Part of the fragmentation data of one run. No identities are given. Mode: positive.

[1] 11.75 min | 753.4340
94.0894;109
133.0204;69
159.0023;70
214.2079;60
227.0077;258
334.0580;78
352.9258;70
419.3582;91
424.3746;59
579.4885;73
683.6068;82
685.6068;999
686.6053;464
687.6233;150
688.6531;68
706.7338;59
711.5621;122
711.7167;60
745.0046;60
749.6680;73
750.7436;73
751.6359;59

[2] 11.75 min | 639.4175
158.9993;329
160.0079;253
175.1923;247
197.1967;282
199.1469;253
227.0067;999
266.0245;376
306.9563;241
310.2256;311
311.3802;241
330.9076;270
337.0078;288
432.0275;241
433.0745;294
437.2959;247
450.4487;282
507.7191;270
553.4435;258
554.5023;247
569.0138;253
569.4518;634
570.4740;329

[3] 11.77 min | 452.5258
225.1415;642
227.0603;874
227.1983;696
246.0708;999
315.3079;660
358.0755;714
374.0757;624
385.3640;642
385.4109;785
409.3248;607
413.4681;660
449.4366;874
450.5037;732
450.7909;749

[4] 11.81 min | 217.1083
79.9750;836
215.1279;999

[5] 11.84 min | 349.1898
160.1368;57
210.9049;49
215.0117;72
306.8729;52
347.1659;131
347.2229;61
349.1850;999

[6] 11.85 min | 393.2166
90.9785;571
129.9930;469
158.9692;958
190.8991;367
226.9548;999
302.8073;551
326.8811;408
329.2415;387
391.2005;520
391.2743;377
391.3182;316

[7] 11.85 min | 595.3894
146.1724;86
196.2125;116
226.9534;277
231.1080;88
232.0924;90
241.2653;90
314.2558;92
362.9198;100
430.9088;111
483.3835;90
495.4035;92
525.2881;386
526.2941;104
553.4478;409
554.4569;215
555.0580;104
555.4535;116
592.3553;88
592.8980;90
593.3197;95
593.5670;113
595.3829;999

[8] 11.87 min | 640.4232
123.0845;564
166.0149;602
177.1374;487
199.0933;487
200.9561;666
226.9526;794
271.1531;589
282.3200;858
283.2639;999
326.9554;794
431.9193;692
490.8193;512
498.9036;500
558.7206;512
560.3071;512
569.3045;858
575.3813;500
583.3021;589
615.9520;500
626.2838;512
636.6915;538
638.6667;897

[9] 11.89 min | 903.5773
158.9637;137
173.0737;83
183.1691;75
226.9496;999
227.9506;110
240.1964;75
266.9548;79
362.9215;127
362.9541;80
401.9449;82
430.9131;208
468.2578;80
537.2431;87
538.2479;173
565.2431;112
566.8912;159
607.2621;98
626.2490;82
634.8745;165
655.8973;83
770.8534;135
903.5681;275

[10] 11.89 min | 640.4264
158.9684;743
197.9723;525
226.9502;999
228.9523;640
241.9330;512
251.9469;550
254.2805;525
272.1962;550
328.3207;525
333.9346;550
432.9248;525
441.2382;602
469.9448;730
497.2760;820
520.5900;563
553.3234;525
570.3113;871
598.4879;615
607.8875;550
638.5389;550
638.6000;550
638.6594;755

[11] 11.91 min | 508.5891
155.0699;81
226.9547;172
239.9626;81
240.2697;96
254.2815;166
256.3145;106
268.9819;102
270.3204;79
282.3173;93
308.1505;89
327.1865;93
406.1465;83
406.3029;83
410.6552;106
413.3780;89
421.2083;89
431.2628;91
447.8820;79
470.3398;96
505.5245;197
506.5609;278
508.5827;999

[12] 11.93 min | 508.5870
105.0850;49
127.0398;46
142.0587;55
195.2165;48
200.9474;53
216.9283;45
217.1042;47
226.9512;127
254.2819;45
263.8760;47
297.9964;47
306.9020;64
437.2315;58
438.2420;51
439.1510;64
441.3021;118
464.1864;48
505.5250;43
506.2995;45
506.5187;65
506.5667;103
508.5824;999

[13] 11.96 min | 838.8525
158.9655;132
190.9020;71
226.9524;999
228.9620;63
283.0201;82
291.2052;66
292.1869;73
359.8676;68
362.9306;252
430.9137;377
431.9092;65
469.9302;92
496.3253;65
498.9114;112
566.8872;288
634.8796;89
702.8610;324
703.8593;82
769.4692;73
770.8651;168
771.4868;163
836.5590;68

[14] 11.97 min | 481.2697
129.9841;392
166.0897;340
172.9224;274
209.0421;437
226.9520;267
238.2516;303
243.9438;274
270.2729;340
311.2282;355
312.2060;378
334.9833;281
343.2294;303
344.1407;267
371.1721;281
398.2278;267
439.4644;333
441.2916;999
442.3061;267
474.0868;274
479.2566;355
479.3927;303
479.5317;281

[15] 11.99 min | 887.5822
158.9640;68
226.9478;132
430.9105;52
459.2090;54
465.2582;63
475.2050;51
494.5683;57
531.2516;64
532.2327;54
533.2376;50
549.2502;339
550.2537;96
559.2341;104
560.2484;67
577.2518;60
591.2618;300
592.2620;138
594.2739;50
608.2652;199
609.2686;999
610.2792;239
611.2843;80

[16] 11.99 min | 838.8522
120.0912;80
158.9629;101
226.9528;999
265.9638;118
303.2333;73
315.1702;86
362.9323;176
430.9122;236
498.9045;103
529.8018;87
566.8876;303
568.9037;80
634.8912;117
701.3616;69
702.8623;96
703.8652;67
722.6407;66
770.8500;183
771.4778;76
771.8486;65
772.4846;132
811.6458;66

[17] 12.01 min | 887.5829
158.9619;59
226.9530;188
265.9677;61
475.2193;74
503.2416;111
531.2341;199
532.2458;88
536.2423;100
548.2465;139
549.2501;382
550.2520;209
559.2350;100
577.2469;90
578.2444;63
591.2583;517
592.2640;276
608.2628;366
609.2722;999
610.2724;546
611.2712;149
612.2812;66
816.4915;78

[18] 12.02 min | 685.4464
132.9827;42
141.0565;53
158.9678;69
177.1139;42
201.0990;49
209.0333;46
219.0932;47
243.9405;56
263.1352;50
271.1502;49
284.2936;49
336.9310;43
362.9244;50
382.0946;46
419.2253;51
548.0143;42
549.1050;67
551.3038;50
634.8608;51
647.5709;49
683.4315;527
685.4368;999

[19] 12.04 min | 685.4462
135.0077;72
158.9632;97
189.0858;95
226.0798;74
226.9482;197
260.1187;77
276.9886;97
411.8980;72
506.2617;83
512.3613;100
598.8737;95
613.3368;125
643.3992;77
645.9460;77
651.4053;76
678.2530;86
682.4423;142
682.5463;133
682.6121;72
683.4330;999
683.6257;114
683.6828;79

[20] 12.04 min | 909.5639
158.9647;114
226.9517;999
265.9655;140
294.9406;156
362.9248;308
498.9022;152
555.2467;117
566.8924;122
581.2210;224
582.2228;91
587.2664;101
599.2204;128
613.2440;101
614.2471;102
631.2533;585
632.2649;169
633.2613;183
634.8877;227
702.8676;206
770.8474;162
838.8365;136
905.5681;92

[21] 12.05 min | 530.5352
133.0882;91
158.9637;155
193.0583;77
197.9746;97
207.9527;87
226.9506;461
247.1997;108
254.1540;95
255.9308;75
294.9282;91
325.0764;81
357.1427;97
367.1378;110
388.3131;74
422.7575;75
494.5352;105
497.3292;105
527.3475;143
527.4316;85
528.5023;79
528.5527;228
530.5288;999

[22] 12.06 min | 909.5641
158.9670;115
226.9522;605
269.9616;121
294.9390;149
362.9243;437
430.9109;277
432.9086;113
494.5668;628
498.8988;246
537.2228;165
555.2324;141
566.8895;170
581.2152;313
587.2567;198
613.2374;134
631.2515;999
632.2552;324
633.2620;142
634.8752;500
702.8658;237
770.8511;329
906.8416;227

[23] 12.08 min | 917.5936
158.9642;233
226.9519;199
362.9275;291
503.2457;341
521.2493;227
537.2458;429
538.2558;913
539.2610;410
547.2312;315
551.2609;563
552.2661;636
553.2786;229
565.2380;999
566.2424;449
595.2894;209
596.2883;324
606.2378;211
620.2623;199
621.2715;199
639.2811;386
640.2840;421
899.5689;203

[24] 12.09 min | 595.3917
187.0570;302
222.1400;314
226.9534;456
244.1291;331
256.9655;331
268.3054;445
286.9192;274
348.7733;280
461.9043;268
492.5540;388
493.5510;285
494.5685;291
503.9516;302
525.2849;816
547.2853;365
548.5571;274
553.4513;999
554.4561;656
555.4427;696
564.3123;297
592.8567;302
593.3995;297

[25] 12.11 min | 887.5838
503.2440;57
521.2486;25
531.2374;83
532.2386;38
535.2282;29
536.2362;34
548.2410;117
549.2474;252
550.2544;91
551.2590;26
559.2361;57
560.2332;43
563.2657;27
577.2507;46
578.2483;30
591.2575;272
592.2617;129
593.2624;28
608.2616;286
609.2690;999
610.2723;453
611.2780;108

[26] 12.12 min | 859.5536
158.9697;521
160.9684;445
167.1088;423
173.0813;630
202.9541;478
216.9212;456
226.9498;999
362.9218;423
420.8962;478
442.2916;717
466.5300;467
495.5564;412
495.5968;412
501.2080;412
547.8772;423
707.2961;456
719.8696;478
743.0468;478
811.1952;489
815.2930;478
817.0329;423
857.6957;434

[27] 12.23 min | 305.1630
114.9058;44
121.0315;48
129.9914;52
137.1070;52
175.8508;47
212.2420;48
235.1262;41
263.1234;48
279.6927;40
302.1233;45
303.1220;83
303.1471;116
305.1593;999

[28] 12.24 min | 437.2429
149.0226;48
170.0639;71
184.8835;82
184.9036;58
204.8997;64
226.9434;51
231.1332;56
301.1866;67
321.1427;56
353.1200;77
366.1370;56
367.2498;74
371.1643;122
372.1788;66
429.9346;67
434.2878;79
437.2382;999

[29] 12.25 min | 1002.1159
158.9644;147
226.9519;121
324.9508;97
353.0901;96
362.9292;94
430.9876;121
437.1452;100
466.5365;105
493.2990;86
494.5682;999
495.5729;496
524.8389;147
550.2974;92
571.4885;92
575.2248;111
692.8575;115
825.6968;105
828.7112;90
893.5050;133
955.9761;90
998.7063;119
999.7664;92

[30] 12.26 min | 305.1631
151.9116;637
158.9631;439
235.1654;603
295.0759;395
295.1751;450
303.1008;999
303.1370;428

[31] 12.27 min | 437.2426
165.0067;61
226.9610;65
300.1402;58
320.8623;65
371.1658;109
391.2847;55
396.7761;68
434.2874;88
435.2375;80
435.3168;61
437.2368;999

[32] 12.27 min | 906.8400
158.9667;54
226.9527;298
362.9310;74
430.9143;91
511.2563;67
537.2242;120
555.2370;253
556.2462;92
568.2554;60
572.2387;82
581.2150;475
582.2128;196
583.2187;60
587.2637;148
588.2635;108
599.2294;91
600.2317;89
613.2402;144
614.2430;130
631.2549;999
632.2571;357
633.2615;117

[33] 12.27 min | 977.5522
181.1337;120
226.9572;397
359.2225;124
362.9265;208
401.9448;124
430.9162;330
466.5374;761
467.5413;598
555.2417;142
566.8925;208
593.2075;185
594.2132;155
631.2555;999
632.2597;411
703.8606;122
871.5104;149
873.5453;118
890.5661;124
909.5532;338
910.5568;267
931.5377;146
932.5259;142

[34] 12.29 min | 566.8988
158.9626;535
226.9505;999
227.9564;120
240.2703;79
282.3144;134
283.3229;79
294.9410;205
362.9227;493
363.9311;215
364.9358;93
430.9134;299
456.4165;96
485.2920;88
498.9109;83
511.5754;84
520.5874;125
522.5490;91
530.3230;86
562.3388;79
564.6082;93
565.3378;127
565.3835;131

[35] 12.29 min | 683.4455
221.0827;85
226.9500;181
265.9586;89
267.1205;106
292.9621;85
297.2700;118
315.1059;100
329.2443;100
362.9311;104
407.2004;108
439.2168;91
447.1102;102
447.9312;98
449.7823;100
467.5337;102
494.5746;87
566.8787;89
613.3383;208
614.3372;145
680.6378;93
681.4124;131
683.4353;999

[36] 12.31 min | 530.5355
90.9748;43
158.9637;62
207.1788;43
226.9529;366
226.9878;50
227.9543;47
262.2517;43
268.2965;56
276.9327;46
306.1625;50
322.3448;40
362.9287;40
393.2079;41
410.6515;41
431.5236;50
462.1722;38
471.3869;38
527.2698;58
528.5528;180
528.6535;45
528.8183;59
530.5280;999

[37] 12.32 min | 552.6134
117.1155;79
140.1435;63
158.9680;114
159.0358;84
161.1005;84
254.2865;172
256.2680;66
268.3069;64
283.3183;82
285.3016;88
333.9425;72
394.4402;76
431.2136;64
433.4565;69
462.5103;66
508.5452;999
509.5504;370
510.5532;100
549.3624;67
549.5743;70
550.6219;132
552.6172;96

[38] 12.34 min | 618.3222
132.9872;37
191.1411;62
215.0379;38
219.0997;35
299.0246;64
315.0586;999
316.0597;216
317.0564;573
318.0596;95
333.0681;359
334.0703;38
335.0660;181
521.2256;694
522.2281;244
523.2249;260
524.2217;112
562.2505;81
577.2897;573
578.2959;208
579.2867;297
580.2833;111
616.4412;39

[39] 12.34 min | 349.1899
347.1808;877
347.2287;999

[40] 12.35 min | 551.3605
106.9473;73
129.9817;74
139.0709;71
158.9602;143
199.1563;73
226.2550;71
243.9560;77
284.3016;81
294.9350;69
317.0952;91
335.3837;73
492.5586;129
508.5463;999
509.5503;297
510.5487;109
523.6127;73
547.8231;86
548.5684;109
548.8351;104
549.3386;84
549.5922;71
551.3560;671

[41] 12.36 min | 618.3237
118.9529;95
219.0925;210
254.0835;98
273.0864;80
287.1118;183
299.0277;168
315.0559;999
316.0601;165
317.0525;543
333.0685;697
334.0666;190
335.0712;131
362.9195;80
521.2224;948
522.2245;383
523.2239;489
524.2153;100
562.2512;193
577.2888;848
578.2894;410
579.2919;383
580.2874;197

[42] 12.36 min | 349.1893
160.1312;999
179.9454;770
189.0457;562
214.0083;832
265.9668;936
346.0027;728
347.1262;915

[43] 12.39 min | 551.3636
156.0807;42
223.0682;51
226.9519;48
245.0617;41
256.2624;56
282.3160;61
298.3496;41
303.1339;41
331.1884;63
418.7908;43
454.5036;43
474.4651;56
481.2677;112
503.2453;48
507.5929;42
508.2672;44
508.5466;999
509.5496;253
510.5598;64
512.2390;42
532.5743;44
547.8344;54

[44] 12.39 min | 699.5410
158.9643;242
161.0124;81
226.9520;827
265.9725;85
280.7018;161
289.1981;99
312.3018;85
313.2909;93
362.9307;279
430.9151;999
439.1568;114
498.9046;232
566.8943;265
581.3214;93
643.5377;91
657.3082;83
663.4404;87
694.8383;87
696.5746;120
696.9226;83
697.4397;163
697.6531;122

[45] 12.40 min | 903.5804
158.9629;173
158.9849;143
226.9526;564
258.1045;97
362.9316;223
430.9105;105
453.4773;114
530.3032;97
571.2244;133
581.2206;297
587.2680;161
591.2584;236
599.2349;107
605.2633;95
613.2490;155
625.2748;114
631.2568;999
632.2579;178
634.8803;219
702.8765;209
770.8530;146
901.5624;156

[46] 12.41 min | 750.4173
217.1178;17
226.9515;43
402.9433;17
430.9199;19
494.5778;17
495.9519;17
610.7913;22
619.8307;17
653.3240;20
684.4330;21
695.3510;18
709.3809;999
710.3842;469
711.3809;501
712.3795;189
713.3863;45
731.1610;18
746.8443;56
747.5364;25
747.8563;21
748.8513;18
750.4075;54

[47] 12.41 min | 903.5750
226.9532;711
265.9673;115
296.3069;109
362.9261;222
430.9113;142
524.8713;100
537.2245;175
555.2327;317
559.2327;108
572.2372;120
581.2170;536
587.2562;168
591.2563;113
599.2203;131
631.2513;999
634.8735;397
702.8661;255
734.4421;115
770.8596;222
838.8456;150
886.5316;108
901.5490;191

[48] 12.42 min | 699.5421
147.1146;95
156.9864;105
158.9630;310
159.9704;101
186.0871;99
226.9502;999
279.1122;91
294.9400;165
311.2993;173
362.9269;264
373.1640;87
430.9146;733
431.9210;83
434.1268;78
445.2820;95
469.3482;78
498.9012;349
566.8813;167
628.3626;89
634.8872;89
697.4322;167
697.6259;97

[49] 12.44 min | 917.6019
226.9525;135
257.0975;72
294.9361;77
359.8584;74
466.5297;999
467.5310;450
468.5385;72
495.5962;97
503.2418;80
537.2446;361
538.2567;107
562.2957;77
594.2957;97
594.3294;82
634.8635;102
639.2811;147
786.8250;72
815.5356;108
868.5536;72
913.5546;213
913.6918;82
915.7482;89

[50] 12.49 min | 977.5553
173.0765;129
226.9530;940
265.9633;135
294.9424;129
362.9258;296
430.9139;137
466.5377;999
467.5416;370
474.4622;163
498.9245;135
522.6025;243
566.8945;170
593.2125;188
631.2531;237
632.2599;190
634.8755;135
702.8667;337
770.8518;210
838.8470;229
909.5566;159
974.8370;139
977.5462;143

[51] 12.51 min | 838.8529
123.1042;67
158.9677;204
173.0845;64
226.9549;999
265.9691;66
294.9418;150
362.9311;187
430.9222;203
431.9232;64
498.9107;187
566.8989;332
567.9034;122
634.8909;161
635.8885;104
702.8838;240
704.8979;67
733.1495;62
769.4904;64
770.8654;152
771.4989;86
771.8496;62
785.5731;74

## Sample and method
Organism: Cyanobacteria
Mass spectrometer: maXis
Preparation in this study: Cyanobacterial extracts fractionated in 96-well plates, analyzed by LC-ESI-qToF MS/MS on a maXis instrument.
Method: LC-ESI-qToF MS/MS, maXis
Project: Cyanobacteria
MassIVE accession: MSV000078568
